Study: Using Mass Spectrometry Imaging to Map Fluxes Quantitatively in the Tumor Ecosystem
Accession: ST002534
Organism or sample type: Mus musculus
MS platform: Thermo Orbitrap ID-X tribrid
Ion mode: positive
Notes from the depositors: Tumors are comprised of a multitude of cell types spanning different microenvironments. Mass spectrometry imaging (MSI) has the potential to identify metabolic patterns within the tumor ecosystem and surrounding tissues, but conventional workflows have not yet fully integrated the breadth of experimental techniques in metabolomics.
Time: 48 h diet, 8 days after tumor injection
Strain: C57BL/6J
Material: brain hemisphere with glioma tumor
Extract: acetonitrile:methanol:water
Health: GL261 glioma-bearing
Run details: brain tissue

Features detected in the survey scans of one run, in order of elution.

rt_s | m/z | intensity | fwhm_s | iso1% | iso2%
396 | 82.056 | 1.8e4 | 14 | - | -
398 | 86.059 | 7.2e4 | 8 | - | -
398 | 70.037 | 6.9e4 | 13 | - | -
398 | 180.069 | 6.4e4 | 10 | - | -
398 | 71.040 | 5.9e4 | 7 | - | -
398 | 71.060 | 5.2e4 | 8 | - | -
398 | 340.028 | 3.1e4 | 23 | - | -
398 | 389.122 | 3.1e4 | 8 | - | -
398 | 83.060 | 3.0e4 | 22 | - | -
400 | 275.052 | 2.0e4 | 7 | - | -
401 | 146.980 | 3.9e4 | 10 | - | -
401 | 773.139 | 1.9e4 | 10 | - | -
401 | 123.100 | 8.3e3 | 19 | - | -
403 | 768.123 | 6.2e4 | 9 | - | -
403 | 171.113 | 5.7e4 | 14 | - | -
403 | 73.046 | 4.7e4 | 7 | - | -
403 | 168.044 | 2.0e4 | 9 | - | -
403 | 775.146 | 1.7e4 | 7 | - | -
405 | 774.142 | 1.8e4 | 9 | - | -
405 | 76.039 | 1.8e4 | 9 | - | -
405 | 118.086 | 7.8e3 | 18 | - | -
407 | 198.052 | 6.2e4 | 7 | - | -
407 | 91.049 | 3.6e4 | 7 | - | -
407 | 262.046 | 3.3e4 | 21 | - | -
407 | 216.059 | 2.9e4 | 7 | - | -
407 | 78.046 | 2.9e4 | 7 | - | -
407 | 104.037 | 2.7e4 | 12 | - | -
407 | 203.114 | 2.6e4 | 7 | - | -
407 | 127.073 | 2.5e4 | 9 | - | -
407 | 89.043 | 2.0e4 | 9 | - | -
407 | 97.028 | 1.5e4 | 7 | - | -
407 | 195.003 | 1.4e4 | 7 | - | -
407 | 90.091 | 1.4e4 | 29 | - | -
407 | 173.021 | 1.1e4 | 9 | - | -
407 | 423.075 | 9.3e3 | 7 | - | -
407 | 130.086 | 8.2e3 | 7 | - | -
407 | 393.329 | 7.8e3 | 16 | - | -
407 | 93.065 | 6.1e3 | 16 | - | -
408 | 106.049 | 6.7e4 | 5 | - | -
408 | 238.045 | 6.3e4 | 11 | 11 | -
408 | 325.043 | 5.5e4 | 11 | 15 | -
408 | 76.039 | 4.9e4 | 7 | - | -
408 | 110.071 | 4.6e4 | 9 | - | -
408 | 201.063 | 4.4e4 | 11 | - | -
408 | 399.129 | 4.3e4 | 9 | - | -
408 | 334.073 | 3.6e4 | 7 | - | -
408 | 431.119 | 3.5e4 | 9 | - | -
408 | 333.070 | 3.4e4 | 11 | - | -
408 | 109.059 | 3.4e4 | 11 | - | -
408 | 434.129 | 3.2e4 | 9 | - | -
408 | 241.055 | 3.1e4 | 13 | - | -
408 | 332.067 | 3.1e4 | 9 | - | -
408 | 101.035 | 2.7e4 | 9 | - | -
408 | 136.062 | 2.3e4 | 14 | - | -
408 | 231.097 | 2.2e4 | 9 | - | -
408 | 331.063 | 2.2e4 | 9 | - | -
408 | 402.139 | 2.1e4 | 9 | - | -
408 | 263.050 | 1.9e4 | 25 | - | -
408 | 249.063 | 1.7e4 | 14 | - | -
408 | 395.161 | 1.6e4 | 13 | - | -
408 | 330.060 | 1.5e4 | 11 | - | -
408 | 329.057 | 1.4e4 | 9 | - | -
408 | 329.149 | 1.4e4 | 9 | - | -
408 | 150.067 | 1.2e4 | 11 | - | -
408 | 761.588 | 1.1e4 | 5 | - | -
408 | 732.610 | 8.9e3 | 9 | - | -
408 | 123.080 | 7.4e3 | 65 | - | -
408 | 218.032 | 5.9e3 | 9 | - | -
408 | 347.025 | 5.2e3 | 7 | - | -
410 | 258.110 | 8.2e4 | 20 | - | -
410 | 261.120 | 7.6e4 | 18 | - | -
410 | 132.057 | 7.3e4 | 11 | - | -
410 | 88.058 | 3.4e4 | 11 | - | -
410 | 153.077 | 3.4e4 | 9 | - | -
410 | 227.110 | 3.3e4 | 7 | 27 | -
410 | 105.045 | 2.6e4 | 18 | - | -
410 | 175.108 | 2.6e4 | 9 | - | -
410 | 102.045 | 2.6e4 | 11 | - | -
410 | 86.051 | 2.2e4 | 18 | - | -
410 | 133.074 | 2.0e4 | 18 | - | -
410 | 151.088 | 1.8e4 | 16 | - | -
410 | 72.081 | 1.3e4 | 11 | - | -
410 | 119.058 | 1.1e4 | 7 | - | -
410 | 184.062 | 9.2e3 | 15 | - | -
410 | 85.048 | 8.7e3 | 9 | - | -
410 | 102.038 | 7.4e3 | 7 | - | -
410 | 665.583 | 6.8e3 | 22 | - | -
412 | 91.029 | 8.4e4 | 31 | - | -
412 | 194.085 | 5.5e4 | 18 | - | -
412 | 284.146 | 4.8e4 | 11 | - | -
412 | 283.142 | 4.3e4 | 11 | - | -
412 | 210.087 | 3.8e4 | 9 | - | -
412 | 282.139 | 3.5e4 | 11 | - | -
412 | 285.149 | 3.4e4 | 11 | - | -
412 | 281.136 | 3.4e4 | 11 | - | -
412 | 286.152 | 3.1e4 | 11 | - | -
412 | 280.132 | 2.5e4 | 9 | - | -
412 | 112.051 | 2.2e4 | 17 | - | -
412 | 130.159 | 2.2e4 | 21 | - | -
412 | 170.092 | 2.2e4 | 11 | - | -
412 | 90.091 | 2.0e4 | 15 | - | -
412 | 176.961 | 1.7e4 | 11 | - | -
412 | 492.125 | 1.7e4 | 7 | - | -
412 | 279.129 | 1.4e4 | 9 | - | -
412 | 95.060 | 1.3e4 | 7 | - | -
412 | 271.104 | 1.2e4 | 11 | - | -
412 | 113.070 | 8.5e3 | 15 | - | -
412 | 209.103 | 8.3e3 | 7 | - | -
412 | 111.055 | 8.3e3 | 24 | - | -
414 | 497.142 | 7.0e4 | 9 | - | -
414 | 496.138 | 5.4e4 | 11 | - | -
414 | 495.135 | 4.7e4 | 11 | - | -
414 | 498.145 | 4.3e4 | 11 | - | -
414 | 494.132 | 2.9e4 | 11 | - | -
414 | 162.086 | 2.5e4 | 5 | - | -
414 | 121.966 | 2.5e4 | 31 | - | -
414 | 493.128 | 1.7e4 | 11 | - | -
414 | 70.065 | 1.7e4 | 11 | - | -
414 | 115.086 | 1.6e4 | 11 | - | -
414 | 123.964 | 1.4e4 | 24 | - | -
414 | 163.089 | 1.3e4 | 5 | - | -
414 | 93.045 | 1.3e4 | 16 | - | -
414 | 114.091 | 1.0e4 | 18 | - | -
414 | 511.097 | 9.8e3 | 11 | - | -
414 | 124.087 | 8.8e3 | 29 | - | -
414 | 278.126 | 7.3e3 | 7 | - | -
414 | 191.066 | 6.0e3 | 9 | - | -
414 | 129.102 | 3.7e3 | 30 | - | -
416 | 190.107 | 2.1e4 | 15 | - | -
416 | 176.971 | 2.0e4 | 13 | - | -
416 | 234.077 | 1.2e4 | 11 | - | -
416 | 309.129 | 9.9e3 | 7 | - | -
416 | 261.116 | 8.3e3 | 15 | - | -
416 | 203.139 | 8.0e3 | 13 | - | -
416 | 114.055 | 8.0e3 | 20 | - | -
416 | 292.080 | 7.5e3 | 11 | - | -
416 | 149.064 | 6.0e3 | 24 | - | -
416 | 213.073 | 5.5e3 | 9 | - | -
416 | 107.060 | 5.3e3 | 73 | - | -
416 | 126.055 | 4.7e3 | 39 | - | -
416 | 762.599 | 4.2e3 | 13 | - | -
416 | 431.072 | 3.3e3 | 7 | - | -
417 | 159.075 | 8.1e4 | 13 | - | -
417 | 179.113 | 5.4e4 | 11 | - | -
417 | 162.087 | 4.5e4 | 7 | - | -
417 | 564.093 | 4.4e4 | 11 | - | -
417 | 563.089 | 4.2e4 | 11 | - | -
417 | 569.109 | 3.7e4 | 11 | - | -
417 | 113.071 | 3.6e4 | 9 | - | -
417 | 568.106 | 3.5e4 | 11 | - | -
417 | 180.116 | 3.2e4 | 7 | - | -
417 | 115.087 | 2.9e4 | 7 | - | -
417 | 572.119 | 2.8e4 | 11 | 46 | -
417 | 173.477 | 2.8e4 | 15 | - | -
417 | 70.065 | 2.3e4 | 7 | - | -
417 | 181.120 | 2.1e4 | 7 | - | -
417 | 582.061 | 1.6e4 | 9 | - | -
417 | 164.093 | 1.5e4 | 9 | - | -
417 | 587.078 | 1.5e4 | 9 | - | -
417 | 198.085 | 1.0e4 | 9 | - | -
417 | 245.062 | 7.7e3 | 9 | - | -
419 | 90.055 | 8.4e4 | 20 | - | -
419 | 171.113 | 6.4e4 | 130 | - | -
419 | 134.083 | 3.2e4 | 11 | - | -
419 | 157.011 | 3.2e4 | 7 | - | -
419 | 152.074 | 3.2e4 | 27 | - | -
419 | 147.076 | 2.1e4 | 9 | - | -
419 | 126.022 | 2.0e4 | 7 | - | -
419 | 86.060 | 1.7e4 | 7 | - | -
419 | 138.091 | 1.7e4 | 22 | - | -
419 | 87.063 | 1.6e4 | 6 | - | -
419 | 114.074 | 1.5e4 | 9 | - | -
419 | 150.067 | 1.5e4 | 15 | - | -
419 | 259.113 | 1.2e4 | 22 | - | -
419 | 162.113 | 1.0e4 | 15 | - | -
419 | 97.076 | 5.5e3 | 89 | - | -
419 | 129.066 | 4.4e3 | 15 | - | -
419 | 98.060 | 4.2e3 | 9 | - | -
419 | 80.024 | 2.9e3 | 15 | - | -
421 | 282.156 | 6.9e4 | 7 | - | -
421 | 616.116 | 6.4e4 | 9 | 58 | -
421 | 114.066 | 6.0e4 | 142 | - | -
421 | 281.153 | 5.5e4 | 9 | - | -
421 | 280.149 | 4.9e4 | 7 | - | -
421 | 622.136 | 4.7e4 | 11 | - | -
421 | 614.109 | 4.1e4 | 9 | - | -
421 | 623.139 | 4.0e4 | 11 | - | -
421 | 608.089 | 4.0e4 | 9 | 25 | 22
421 | 621.132 | 3.8e4 | 9 | - | -
421 | 116.143 | 3.6e4 | 41 | - | -
421 | 204.087 | 3.5e4 | 11 | 10 | -
421 | 624.143 | 3.5e4 | 11 | 49 | -
421 | 620.129 | 3.4e4 | 9 | - | -
421 | 615.113 | 3.3e4 | 11 | - | -
421 | 212.113 | 3.2e4 | 13 | - | -
421 | 279.146 | 2.9e4 | 9 | - | -
421 | 619.126 | 2.6e4 | 9 | - | -
421 | 613.106 | 1.9e4 | 9 | - | -
421 | 138.049 | 1.9e4 | 6 | - | -
421 | 166.086 | 1.7e4 | 17 | - | -
